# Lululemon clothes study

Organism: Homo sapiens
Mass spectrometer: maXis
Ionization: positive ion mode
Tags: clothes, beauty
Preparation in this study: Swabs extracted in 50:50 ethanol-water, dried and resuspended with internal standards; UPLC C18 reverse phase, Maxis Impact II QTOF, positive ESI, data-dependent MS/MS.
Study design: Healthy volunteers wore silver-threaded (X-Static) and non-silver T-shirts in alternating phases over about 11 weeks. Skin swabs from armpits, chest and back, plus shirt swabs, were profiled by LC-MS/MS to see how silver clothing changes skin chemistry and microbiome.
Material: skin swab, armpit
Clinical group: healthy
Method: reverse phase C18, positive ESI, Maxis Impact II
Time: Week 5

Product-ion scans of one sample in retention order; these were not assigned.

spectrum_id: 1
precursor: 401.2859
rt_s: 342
msms:
  140.1166: 7
  171.0749: 7
  180.0056: 7
  242.1455: 9
  267.0992: 9
  299.8473: 8
  313.1086: 10
  361.2111: 8
  399.3258: 31
  401.2895: 100

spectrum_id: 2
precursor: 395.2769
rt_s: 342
msms:
  89.0584: 17
  123.0453: 17
  168.0745: 20
  181.0867: 21
  207.0275: 21
  243.0605: 23
  351.2583: 20
  379.2540: 20
  393.1546: 20
  395.2791: 100

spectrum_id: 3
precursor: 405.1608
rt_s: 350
msms:
  220.0484: 18
  223.9740: 26
  227.1294: 16
  228.1720: 16
  322.2406: 16
  350.1798: 18
  387.1492: 24
  387.2023: 17
  403.2115: 29
  405.1611: 100

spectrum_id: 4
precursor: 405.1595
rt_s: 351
msms:
  203.1088: 59
  211.1294: 36
  222.9708: 46
  242.0986: 47
  291.0193: 36
  351.1294: 70
  351.1570: 48
  368.7014: 51
  387.1577: 37
  405.1613: 100

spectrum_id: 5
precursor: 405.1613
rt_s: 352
msms:
  117.0970: 25
  213.0797: 26
  258.9890: 25
  278.1765: 32
  307.1290: 22
  337.2510: 25
  367.1699: 26
  369.1398: 30
  387.1534: 34
  405.1627: 100

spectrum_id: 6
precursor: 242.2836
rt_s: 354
msms:
  183.0994: 12
  242.2833: 100

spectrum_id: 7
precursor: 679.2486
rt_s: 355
msms:
  171.1166: 13
  283.1241: 12
  335.1590: 12
  337.1044: 100
  358.2385: 12
  365.1368: 49
  373.9439: 13
  477.7077: 12
  530.7062: 16
  537.3239: 15

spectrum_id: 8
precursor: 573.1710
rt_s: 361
msms:
  119.0599: 6
  233.0787: 6
  235.1010: 6
  239.0948: 9
  261.1121: 5
  384.2150: 5
  554.2726: 6
  561.5495: 7
  571.3464: 5
  573.1746: 100

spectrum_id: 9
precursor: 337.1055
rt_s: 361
msms:
  121.0674: 22
  161.1153: 15
  179.0851: 18
  230.1622: 20
  267.2035: 18
  291.1829: 12
  293.2118: 13
  321.1875: 10
  335.1555: 34
  337.1060: 100

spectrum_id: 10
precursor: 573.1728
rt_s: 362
msms:
  233.0769: 24
  234.9057: 16
  242.2665: 14
  376.1618: 18
  417.2121: 15
  431.1032: 13
  436.3206: 13
  455.2745: 15
  463.3109: 16
  573.1731: 100

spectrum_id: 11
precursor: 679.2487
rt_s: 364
msms:
  105.0338: 15
  337.1061: 42
  337.2094: 13
  339.1086: 14
  351.0942: 11
  355.2168: 20
  365.1380: 100
  366.1380: 21
  484.2987: 13
  677.3653: 14

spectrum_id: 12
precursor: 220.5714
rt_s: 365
msms:
  105.0340: 100
  105.0887: 32
  106.0371: 45
  160.9913: 60
  179.0034: 58
  197.0121: 55
  200.1004: 30
  209.0626: 52
  215.0210: 49
  218.0725: 31

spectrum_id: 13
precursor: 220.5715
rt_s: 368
msms:
  81.0618: 30
  105.0345: 100
  118.9403: 33
  134.9924: 23
  160.9928: 41
  179.0050: 25
  197.0129: 59
  209.0439: 31
  212.9810: 27
  215.0259: 50

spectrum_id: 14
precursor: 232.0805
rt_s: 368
msms:
  105.0334: 100
  106.0370: 20
  164.0888: 20
  167.9996: 21
  182.9970: 23
  197.0160: 48
  209.0674: 23
  215.0273: 44
  215.9440: 21
  218.0647: 21

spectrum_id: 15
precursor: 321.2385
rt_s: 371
msms:
  89.0564: 21
  109.1052: 36
  125.1371: 28
  273.1013: 21
  285.0809: 26
  289.1843: 16
  303.1631: 12
  303.2220: 19
  321.2388: 100

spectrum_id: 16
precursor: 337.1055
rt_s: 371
msms:
  211.1797: 18
  211.2029: 22
  213.0360: 16
  224.1381: 18
  232.0752: 21
  280.9067: 18
  315.1730: 18
  322.8702: 20
  325.0459: 21
  337.1049: 100

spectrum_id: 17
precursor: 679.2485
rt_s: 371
msms:
  166.0947: 18
  219.0953: 19
  227.1265: 30
  335.2162: 19
  337.1059: 46
  365.1375: 100
  366.1382: 30
  367.1392: 18
  453.2532: 25
  677.4156: 17

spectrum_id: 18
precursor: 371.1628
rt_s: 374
msms:
  99.0476: 23
  153.0539: 19
  190.9645: 19
  230.9331: 28
  269.2679: 18
  275.0831: 18
  287.0988: 19
  337.2768: 17
  369.1532: 20
  371.1608: 100

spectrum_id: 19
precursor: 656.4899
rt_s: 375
msms:
  124.0813: 34
  157.1211: 46
  291.1081: 35
  349.1899: 33
  619.4009: 35
  639.4263: 35
  639.4614: 35
  640.4959: 32
  653.3972: 42
  656.4846: 100

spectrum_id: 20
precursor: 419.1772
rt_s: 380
msms:
  149.0934: 34
  314.6820: 27
  341.2609: 27
  359.9629: 25
  364.7545: 27
  383.1594: 26
  402.1706: 31
  414.9732: 25
  417.2644: 28
  419.1813: 100

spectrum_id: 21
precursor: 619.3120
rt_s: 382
msms:
  275.1953: 11
  308.1315: 13
  431.2805: 12
  499.3555: 12
  511.9818: 11
  539.4261: 11
  611.5577: 13
  617.3284: 12
  617.3792: 12
  619.3109: 100

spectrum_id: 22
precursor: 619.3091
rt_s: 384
msms:
  254.9825: 10
  319.2145: 10
  401.2349: 11
  468.2700: 12
  499.3635: 11
  500.3742: 18
  522.7031: 11
  617.3727: 10
  617.4265: 13
  619.3102: 100

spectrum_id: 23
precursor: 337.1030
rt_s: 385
msms:
  127.0738: 22
  167.1101: 16
  199.0594: 18
  222.1183: 18
  222.9829: 17
  265.0266: 16
  266.0553: 24
  305.9226: 16
  319.2877: 23
  337.1063: 100

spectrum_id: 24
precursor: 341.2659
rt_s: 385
msms:
  163.0732: 28
  167.0685: 24
  173.0915: 20
  177.1287: 17
  231.0480: 14
  240.2339: 14
  251.0009: 18
  301.2003: 18
  321.1764: 14
  341.2656: 100

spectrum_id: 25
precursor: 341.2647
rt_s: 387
msms:
  97.0657: 13
  163.0776: 24
  194.9089: 17
  225.1531: 17
  266.1463: 22
  289.1676: 15
  296.1926: 28
  303.1875: 14
  333.1275: 20
  341.2658: 100

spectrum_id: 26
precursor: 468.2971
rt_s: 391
msms:
  89.0828: 34
  117.0928: 32
  231.2086: 34
  234.8994: 36
  277.1248: 29
  416.1141: 29
  451.2124: 33
  465.7847: 41
  466.3012: 53
  468.2965: 100

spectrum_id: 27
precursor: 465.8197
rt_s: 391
msms:
  131.0875: 95
  133.0907: 90
  162.9937: 100
  210.1192: 82
  272.1677: 85
  320.9625: 85
  375.2003: 90
  392.2034: 87
  437.1774: 82
  457.3101: 97

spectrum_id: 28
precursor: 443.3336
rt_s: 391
msms:
  89.0583: 19
  97.1030: 22
  133.0794: 29
  158.0761: 19
  329.8897: 19
  333.1821: 26
  368.1896: 20
  409.1844: 20
  441.3220: 21
  443.3355: 100

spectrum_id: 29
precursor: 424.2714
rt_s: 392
msms:
  109.0637: 21
  166.0871: 23
  196.9773: 20
  239.1179: 21
  342.8993: 20
  368.8700: 26
  401.9972: 24
  404.2003: 23
  407.1910: 23
  424.2726: 100

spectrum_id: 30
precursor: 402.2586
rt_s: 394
msms:
  99.0792: 66
  177.1102: 64
  188.0994: 64
  259.1942: 60
  259.2455: 55
  287.1325: 53
  400.1826: 59
  400.2782: 66
  400.3217: 100
  402.2589: 91

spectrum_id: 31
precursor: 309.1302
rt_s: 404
msms:
  85.1020: 9
  149.1273: 10
  203.0208: 8
  227.1684: 8
  239.1207: 9
  239.9190: 11
  244.9421: 9
  290.9309: 10
  293.2453: 8
  309.1299: 100

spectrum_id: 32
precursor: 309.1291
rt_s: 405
msms:
  82.9372: 10
  179.1809: 10
  239.0903: 10
  258.8386: 16
  267.2359: 6
  272.1514: 9
  274.0931: 11
  291.1590: 16
  305.8497: 6
  309.1327: 100

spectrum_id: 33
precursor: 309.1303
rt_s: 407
msms:
  167.0355: 11
  192.8818: 8
  203.0352: 7
  218.8773: 7
  259.8839: 10
  274.1060: 9
  290.1504: 11
  309.1306: 100

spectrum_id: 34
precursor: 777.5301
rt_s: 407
msms:
  125.0970: 2
  134.0568: 2
  215.1544: 2
  443.0386: 2
  619.4476: 2
  735.4869: 3
  736.4837: 2
  737.4792: 2
  765.9302: 2
  777.5322: 100

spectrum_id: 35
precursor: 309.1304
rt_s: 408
msms:
  218.8655: 9
  220.0721: 8
  223.0899: 3
  233.8534: 7
  256.9099: 8
  291.1655: 9
  304.9132: 2
  309.1306: 100

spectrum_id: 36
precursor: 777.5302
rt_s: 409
msms:
  167.1075: 4
  506.0016: 3
  582.3896: 4
  663.0168: 3
  715.1426: 3
  735.4838: 8
  736.4972: 6
  747.7416: 4
  775.4891: 6
  777.5342: 100

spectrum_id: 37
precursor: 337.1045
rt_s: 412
msms:
  155.0236: 10
  182.1976: 8
  213.0389: 12
  239.1332: 11
  277.2174: 7
  297.1735: 9
  315.1872: 9
  316.1532: 10
  334.0257: 6
  337.1046: 100

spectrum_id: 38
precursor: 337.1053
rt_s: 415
msms:
  161.9957: 17
  179.0605: 18
  193.1194: 18
  228.0575: 19
  276.8689: 19
  277.2136: 17
  301.1790: 17
  315.1797: 23
  335.1763: 20
  337.1039: 100

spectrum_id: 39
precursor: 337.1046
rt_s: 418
msms:
  135.0800: 18
  148.1584: 4
  205.1572: 20
  294.1596: 14
  294.2091: 13
  321.1330: 14
  327.8592: 17
  335.2820: 14
  337.1038: 100

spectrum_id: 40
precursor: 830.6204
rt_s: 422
msms:
  99.0810: 22
  117.0860: 19
  157.1238: 38
  158.1133: 19
  216.1397: 19
  277.1275: 29
  665.2894: 26
  793.5312: 40
  814.6004: 19
  830.6215: 100

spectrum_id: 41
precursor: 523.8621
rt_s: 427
msms:
  117.0862: 64
  124.0811: 62
  124.1277: 75
  173.1255: 58
  177.1118: 100
  289.1619: 58
  325.2290: 58
  383.1260: 62
  417.2153: 62
  474.3137: 72

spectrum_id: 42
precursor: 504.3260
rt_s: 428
msms:
  113.0975: 12
  178.1159: 12
  232.1237: 13
  245.1416: 12
  262.1423: 13
  283.1674: 11
  285.3296: 12
  478.3034: 13
  501.3783: 28
  504.3275: 100

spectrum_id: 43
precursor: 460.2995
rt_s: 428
msms:
  133.0861: 13
  177.1089: 11
  199.1267: 8
  243.1501: 8
  295.1171: 9
  362.2217: 10
  449.8041: 12
  457.7990: 17
  458.3531: 18
  460.2988: 100

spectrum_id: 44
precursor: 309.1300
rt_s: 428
msms:
  97.1009: 15
  117.1055: 15
  143.0761: 15
  161.0948: 13
  163.9050: 14
  170.0265: 14
  177.0729: 14
  262.1584: 14
  307.1531: 13
  309.1307: 100

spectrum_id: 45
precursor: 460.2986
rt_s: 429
msms:
  89.0588: 5
  133.0861: 7
  221.1331: 6
  232.1273: 5
  449.3123: 7
  449.8044: 5
  457.3029: 6
  457.7954: 5
  458.3621: 8
  460.3001: 100

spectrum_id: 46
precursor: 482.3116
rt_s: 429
msms:
  89.0562: 19
  127.1141: 21
  133.0757: 18
  210.1161: 21
  217.1013: 17
  257.1397: 20
  276.1646: 19
  333.1681: 17
  479.3145: 21
  482.3129: 100

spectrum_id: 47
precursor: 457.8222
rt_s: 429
msms:
  89.0581: 52
  133.0849: 100
  175.0989: 65
  190.1093: 44
  197.2232: 48
  289.1606: 39
  375.1999: 60
  377.2046: 45
  391.1979: 48
  449.8127: 55

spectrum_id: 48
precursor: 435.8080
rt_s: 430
msms:
  85.1020: 57
  89.0589: 100
  99.1148: 57
  141.1721: 57
  177.1095: 57
  177.1366: 57
  235.0426: 55
  254.1403: 59
  329.1863: 64
  427.8046: 61

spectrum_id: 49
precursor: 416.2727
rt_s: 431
msms:
  178.1531: 16
  199.0958: 15
  307.1671: 21
  382.4089: 16
  383.2389: 17
  399.1151: 17
  405.2804: 35
  408.1331: 16
  408.9945: 15
  416.2742: 100

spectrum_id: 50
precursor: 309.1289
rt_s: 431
msms:
  116.9009: 8
  185.8933: 7
  198.1387: 15
  290.9037: 6
  292.1005: 11
  293.1702: 10
  304.1797: 5
  307.1496: 8
  307.1823: 10
  309.1294: 100

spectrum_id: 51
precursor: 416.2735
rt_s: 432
msms:
  89.0597: 16
  277.0979: 21
  283.1976: 19
  286.2184: 18
  315.2047: 19
  367.2764: 15
  406.2805: 19
  413.3234: 18
  413.7648: 15
  416.2758: 100

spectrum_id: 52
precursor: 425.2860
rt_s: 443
msms:
  115.1101: 7
  191.0251: 4
  204.1920: 4
  318.9430: 4
  347.3165: 4
  379.8283: 7
  414.7587: 4
  415.2698: 7
  423.2907: 5
  425.2869: 100

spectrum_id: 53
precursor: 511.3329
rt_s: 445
msms:
  89.0584: 9
  99.1190: 10
  133.0846: 15
  436.2124: 10
  453.2414: 11
  493.3336: 9
  495.7605: 10
  500.3367: 14
  509.3372: 10
  511.3392: 100

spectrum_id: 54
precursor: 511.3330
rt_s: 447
msms:
  89.0565: 67
  163.9053: 84
  239.1274: 60
  357.2405: 56
  363.0417: 100
  444.7721: 56
  493.4086: 60
  507.5176: 56
  508.3299: 88
  509.3452: 72

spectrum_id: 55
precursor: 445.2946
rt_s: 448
msms:
  85.1002: 24
  113.1293: 20
  133.0854: 32
  182.8944: 19
  217.1188: 20
  219.1011: 25
  329.2529: 20
  403.3835: 25
  443.3653: 29
  445.2952: 100

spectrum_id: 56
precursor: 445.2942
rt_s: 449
msms:
  89.0601: 10
  133.0855: 14
  166.0921: 10
  175.1004: 12
  239.1545: 10
  329.1553: 11
  393.3513: 10
  443.2771: 10
  443.3344: 14
  445.2922: 100

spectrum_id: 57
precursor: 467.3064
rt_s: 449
msms:
  115.0778: 36
  117.0916: 42
  133.0808: 41
  175.1326: 36
  184.8873: 36
  240.1503: 35
  352.7895: 41
  416.2800: 44
  465.3308: 42
  467.3069: 100

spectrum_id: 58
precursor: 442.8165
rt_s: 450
msms:
  85.1042: 56
  113.1292: 39
  133.0890: 37
  151.0939: 60
  178.1159: 37
  246.0654: 56
  289.1062: 39
  324.7478: 36
  343.3194: 40
  441.2274: 100

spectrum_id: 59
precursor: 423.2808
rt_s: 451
msms:
  81.0313: 45
  99.0713: 28
  115.1110: 64
  117.0928: 55
  173.1534: 42
  232.1967: 29
  233.1784: 48
  248.8287: 27
  393.1149: 31
  423.2807: 100

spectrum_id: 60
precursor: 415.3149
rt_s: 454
msms:
  115.0673: 23
  115.1099: 36
  117.0896: 100
  161.0419: 15
  173.1567: 28
  175.1333: 70
  176.1324: 15
  233.1740: 32
  291.2188: 29
  349.2608: 18

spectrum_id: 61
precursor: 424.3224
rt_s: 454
msms:
  81.0319: 24
  101.0952: 18
  115.1109: 80
  116.1160: 15
  117.0916: 100
  173.1538: 68
  175.1322: 61
  176.1369: 19
  231.1965: 28
  233.1729: 30

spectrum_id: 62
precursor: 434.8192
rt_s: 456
msms:
  81.0303: 27
  101.0935: 26
  115.1098: 100
  117.0913: 53
  173.1533: 65
  174.0862: 27
  231.1936: 42
  232.1299: 44
  289.1363: 25
  348.7137: 27

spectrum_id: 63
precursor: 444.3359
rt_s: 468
msms:
  115.0735: 12
  115.1107: 43
  117.0892: 100
  173.1544: 23
  175.1328: 53
  176.1349: 17
  233.1755: 40
  251.1892: 16
  291.2215: 17
  309.2181: 13

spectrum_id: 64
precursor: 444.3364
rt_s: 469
msms:
  101.0934: 14
  115.0769: 22
  115.1112: 84
  117.0918: 100
  173.1535: 53
  175.1329: 80
  193.1307: 13
  231.1640: 13
  233.1752: 71
  367.2775: 19

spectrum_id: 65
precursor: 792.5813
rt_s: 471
msms:
  101.0962: 25
  115.1106: 68
  117.0899: 23
  173.1510: 100
  175.1317: 46
  233.1743: 56
  234.1833: 17
  291.2130: 39
  407.2993: 22
  492.1834: 17

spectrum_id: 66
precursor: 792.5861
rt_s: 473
msms:
  115.0756: 30
  117.0900: 76
  159.1357: 21
  173.1532: 100
  174.1550: 25
  175.1314: 57
  233.1710: 34
  291.2156: 52
  349.2572: 32
  465.3412: 29

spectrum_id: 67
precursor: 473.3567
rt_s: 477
msms:
  99.0801: 17
  101.0943: 23
  115.0752: 35
  115.1120: 47
  117.0902: 100
  173.1536: 34
  175.1321: 60
  176.1355: 17
  233.1741: 41
  291.2228: 16

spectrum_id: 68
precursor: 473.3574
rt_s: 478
msms:
  115.0743: 7
  115.1120: 37
  117.0904: 100
  118.0943: 12
  173.1536: 30
  174.1580: 7
  175.1312: 58
  176.1336: 14
  233.1745: 25
  291.2198: 9

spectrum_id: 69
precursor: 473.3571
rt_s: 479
msms:
  99.0790: 8
  115.0735: 10
  115.1106: 49
  117.0908: 100
  173.1526: 39
  175.1325: 80
  176.1360: 15
  233.1749: 39
  291.2150: 21
  349.2578: 9

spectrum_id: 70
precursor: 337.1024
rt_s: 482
msms:
  215.8916: 3
  337.1046: 100

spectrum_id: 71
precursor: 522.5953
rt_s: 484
msms:
  115.1092: 13
  116.1144: 17
  117.0907: 9
  173.1506: 24
  176.1312: 9
  184.0737: 10
  214.1599: 11
  272.1976: 10
  513.8755: 15
  522.6003: 100

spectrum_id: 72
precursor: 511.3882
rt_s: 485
msms:
  101.0945: 28
  115.1111: 86
  117.0898: 77
  173.1530: 100
  175.1333: 82
  231.1957: 56
  233.1742: 51
  291.2209: 28
  349.2648: 31
  407.3022: 28

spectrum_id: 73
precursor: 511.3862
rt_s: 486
msms:
  81.0305: 32
  115.1120: 75
  117.0907: 72
  173.1534: 100
  175.1331: 43
  231.1952: 31
  233.1738: 40
  289.2376: 14
  291.2157: 17
  371.2443: 15

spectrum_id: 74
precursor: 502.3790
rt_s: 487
msms:
  101.0981: 18
  115.0744: 18
  115.1110: 100
  117.0898: 79
  117.1202: 15
  118.0916: 27
  173.1517: 51
  175.1341: 48
  233.1760: 39
  291.2163: 21

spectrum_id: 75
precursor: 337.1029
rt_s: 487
msms:
  113.0235: 29
  190.9039: 18
  337.1045: 100

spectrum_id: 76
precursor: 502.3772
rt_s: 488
msms:
  101.0952: 9
  115.0747: 15
  115.1118: 55
  117.0908: 100
  135.1021: 11
  173.1542: 29
  175.1328: 39
  233.1751: 16
  234.1777: 9
  291.2150: 12

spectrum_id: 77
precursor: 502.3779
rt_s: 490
msms:
  101.0949: 12
  115.0756: 18
  115.1115: 66
  117.0912: 100
  118.0943: 11
  173.1532: 48
  175.1331: 47
  176.1349: 10
  233.1755: 32
  291.2183: 12

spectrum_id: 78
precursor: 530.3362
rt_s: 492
msms:
  115.1144: 62
  173.1559: 84
  175.1599: 58
  191.0193: 98
  209.0339: 100
  247.0479: 96
  349.2633: 64
  362.1581: 56
  369.1535: 70
  423.1884: 66

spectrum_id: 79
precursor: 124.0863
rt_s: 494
msms:
  123.9637: 13
  124.0103: 16
  124.0613: 13
  124.0860: 100

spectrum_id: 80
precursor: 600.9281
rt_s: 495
msms:
  99.0796: 70
  115.0758: 68
  200.1257: 80
  233.1732: 100
  269.1860: 64
  314.2087: 70
  322.2230: 78
  431.3093: 74
  583.3753: 62
  589.9207: 64

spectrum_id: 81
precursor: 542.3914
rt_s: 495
msms:
  81.0297: 40
  115.0763: 39
  115.1115: 81
  115.1277: 28
  117.0912: 100
  173.1513: 96
  175.1322: 72
  231.1986: 33
  429.2703: 35
  485.3443: 29

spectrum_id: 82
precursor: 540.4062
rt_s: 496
msms:
  81.0310: 30
  115.1105: 54
  117.0899: 53
  173.1531: 100
  175.1330: 49
  231.1946: 23
  233.1739: 29
  347.2826: 14
  371.2403: 19
  429.2794: 14

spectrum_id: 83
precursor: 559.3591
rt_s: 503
msms:
  115.1114: 89
  173.1514: 64
  174.1575: 49
  175.1324: 100
  176.1308: 51
  209.0292: 66
  231.1944: 50
  249.0591: 64
  305.0860: 61
  307.0800: 90

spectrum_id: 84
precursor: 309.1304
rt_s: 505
msms:
  88.9754: 18
  152.8688: 15
  175.0407: 24
  179.1778: 21
  228.9877: 15
  257.9000: 16
  258.8411: 17
  269.2836: 16
  275.1518: 17
  309.1293: 100

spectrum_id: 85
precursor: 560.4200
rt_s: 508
msms:
  115.1112: 44
  117.0903: 100
  118.0926: 14
  173.1214: 15
  173.1545: 58
  175.1323: 74
  231.1963: 16
  233.1743: 50
  291.2169: 15
  349.2567: 22

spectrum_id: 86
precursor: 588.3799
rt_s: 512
msms:
  115.1131: 69
  173.1559: 43
  175.1342: 76
  233.1755: 29
  247.0478: 29
  249.0543: 27
  481.2376: 23
  581.0538: 28
  584.9132: 31
  588.3847: 100

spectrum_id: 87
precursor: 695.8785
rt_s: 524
msms:
  129.0892: 16
  233.1747: 8
  382.0314: 9
  611.4238: 100
  611.8519: 8
  611.9249: 63
  612.4227: 41
  612.9210: 16
  613.4328: 10
  618.4465: 9

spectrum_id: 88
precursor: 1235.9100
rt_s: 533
msms:
  115.1102: 27
  117.0895: 21
  173.1532: 100
  175.1322: 20
  191.1632: 23
  231.1947: 54
  249.2052: 19
  307.2472: 19
  365.2893: 19
  1235.9172: 30

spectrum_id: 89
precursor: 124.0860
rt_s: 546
msms:
  123.0917: 9
  123.9595: 13
  124.0571: 10
  124.0877: 100

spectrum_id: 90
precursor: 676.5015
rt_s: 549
msms:
  101.0935: 16
  115.0756: 37
  115.1116: 69
  117.0902: 90
  157.1234: 17
  173.1532: 100
  175.1323: 65
  231.1943: 40
  233.1735: 46
  291.2155: 32

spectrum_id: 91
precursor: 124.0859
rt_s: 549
msms:
  123.0949: 21
  123.9683: 9
  124.0867: 100

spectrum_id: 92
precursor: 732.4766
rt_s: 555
msms:
  102.1211: 9
  365.1385: 6
  698.4860: 100
  698.9882: 79
  699.4857: 39
  699.9417: 11
  699.9981: 32
  700.5047: 9
  716.4742: 9
  729.5373: 8

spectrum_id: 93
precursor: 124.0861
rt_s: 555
msms:
  83.0606: 15
  124.0870: 100

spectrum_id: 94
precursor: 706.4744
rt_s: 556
msms:
  115.1118: 28
  117.0893: 49
  173.1517: 31
  174.1623: 47
  175.1321: 29
  232.1089: 23
  349.2640: 32
  666.2158: 23
  704.8074: 27
  706.4747: 100

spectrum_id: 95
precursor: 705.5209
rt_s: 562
msms:
  101.0949: 24
  115.0750: 25
  115.1109: 56
  117.0903: 93
  159.1377: 19
  173.1531: 100
  175.1327: 75
  231.1936: 27
  233.1740: 44
  291.2170: 27

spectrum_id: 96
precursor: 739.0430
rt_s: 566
msms:
  118.0992: 17
  173.1523: 20
  174.1623: 18
  249.2043: 24
  735.4977: 24
  735.9953: 100
  736.4976: 50
  736.6367: 19
  737.0011: 43
  739.0452: 29

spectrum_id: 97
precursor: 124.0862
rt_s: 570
msms:
  123.0913: 17
  123.9701: 18
  124.0547: 12
  124.0872: 100

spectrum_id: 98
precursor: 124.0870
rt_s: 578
msms:
  123.0905: 30
  124.0672: 15
  124.0876: 100

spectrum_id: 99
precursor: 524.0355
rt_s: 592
msms:
  82.0364: 56
  117.0915: 69
  173.1557: 100
  175.1295: 56
  184.8875: 65
  230.9754: 56
  233.1688: 81
  244.1637: 61
  271.1566: 61
  289.2386: 85

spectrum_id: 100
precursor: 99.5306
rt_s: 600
msms:
  74.9379: 16
  79.0172: 35
  87.9997: 16
  88.0216: 85
  91.0282: 23
  92.9489: 27
  97.0087: 100
  97.0261: 44
  98.0059: 18

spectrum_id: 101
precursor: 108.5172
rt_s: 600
msms:
  87.0042: 66
  88.0041: 53
  88.0219: 100
  89.0074: 23
  90.9458: 26
  96.0111: 64
  97.0100: 61
  97.0262: 31
  98.0108: 37
  106.0164: 56
